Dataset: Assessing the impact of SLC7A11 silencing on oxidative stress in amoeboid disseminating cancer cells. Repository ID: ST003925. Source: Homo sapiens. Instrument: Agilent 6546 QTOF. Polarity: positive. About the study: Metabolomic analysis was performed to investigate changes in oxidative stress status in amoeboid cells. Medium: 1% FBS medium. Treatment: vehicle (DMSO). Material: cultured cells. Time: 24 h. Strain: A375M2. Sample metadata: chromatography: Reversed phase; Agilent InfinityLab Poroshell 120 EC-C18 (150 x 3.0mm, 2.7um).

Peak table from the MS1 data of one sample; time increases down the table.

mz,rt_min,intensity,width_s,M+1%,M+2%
575.330,19.60,1.0e4,7,41,-
179.105,19.60,8.7e3,11,-,-
577.200,19.60,8.7e3,5,-,-
300.175,19.60,6.6e3,9,-,-
595.240,19.60,5.7e3,7,-,-
175.110,19.60,5.0e3,10,-,-
203.105,19.62,2.1e4,8,17,-
435.196,19.62,1.2e4,6,27,-
813.561,19.62,9.3e3,10,79,-
209.152,19.62,5.3e3,9,-,-
718.532,19.62,5.3e3,24,39,-
607.239,19.63,3.0e4,5,39,-
367.164,19.63,6.0e3,13,-,-
454.289,19.65,1.0e4,9,26,-
832.592,19.65,8.5e3,9,-,-
773.358,19.65,5.9e3,5,-,-
575.213,19.65,5.2e3,5,-,-
476.271,19.67,9.7e3,8,36,-
460.411,19.67,6.1e3,11,-,-
634.453,19.67,5.0e3,15,-,-
381.143,19.68,1.6e4,9,-,-
408.306,19.68,9.6e3,15,36,-
365.112,19.68,8.1e3,6,-,-
801.491,19.68,6.3e3,7,43,-
571.218,19.68,4.9e3,5,-,-
345.183,19.68,4.8e3,10,-,-
568.453,19.70,1.8e4,5,42,-
733.550,19.70,5.9e3,42,-,-
558.270,19.72,6.5e3,4,-,-
518.318,19.73,1.5e4,14,-,-
757.466,19.73,1.1e4,7,46,-
679.330,19.73,9.6e3,7,54,-
833.380,19.73,5.0e3,5,-,-
365.148,19.75,1.3e4,14,-,-
701.311,19.75,1.1e4,7,35,-
530.421,19.75,8.4e3,4,-,-
479.259,19.77,2.1e4,6,30,-
437.190,19.77,1.7e4,5,25,-
399.234,19.77,1.5e4,7,29,-
458.283,19.77,9.2e3,5,48,-
590.429,19.77,5.6e3,17,-,-
480.305,19.77,5.3e3,7,-,-
497.211,19.78,2.3e4,6,32,-
416.261,19.78,1.1e4,5,-,-
565.295,19.78,8.9e3,6,-,-
939.587,19.78,6.1e3,29,-,-
537.360,19.78,5.4e3,16,-,-
262.142,19.78,5.1e3,5,-,-
708.483,19.78,4.9e3,5,63,-
1019.603,19.80,2.1e4,7,70,28
713.439,19.80,1.3e4,6,-,-
467.224,19.80,9.1e3,5,-,-
955.417,19.80,7.6e3,5,-,-
680.299,19.80,5.9e3,4,-,-
395.204,19.82,3.0e4,6,23,-
526.272,19.82,1.8e4,6,44,-
225.111,19.82,1.1e4,6,-,-
512.282,19.82,8.0e3,6,33,-
425.334,19.83,8.1e3,6,-,-
352.350,19.83,5.7e3,10,-,-
669.413,19.85,1.7e4,7,-,-
519.410,19.85,1.3e4,6,37,-
293.173,19.85,1.0e4,6,-,-
480.402,19.85,8.6e3,4,-,-
664.459,19.85,5.6e3,7,-,-
565.228,19.87,1.6e4,9,30,-
517.417,19.87,5.4e3,9,-,-
625.389,19.88,1.9e4,6,-,-
593.289,19.88,1.5e4,6,45,-
445.253,19.90,1.3e4,7,-,-
550.628,19.90,6.4e3,7,-,-
529.424,19.92,1.3e4,5,-,-
511.191,19.92,1.2e4,6,-,-
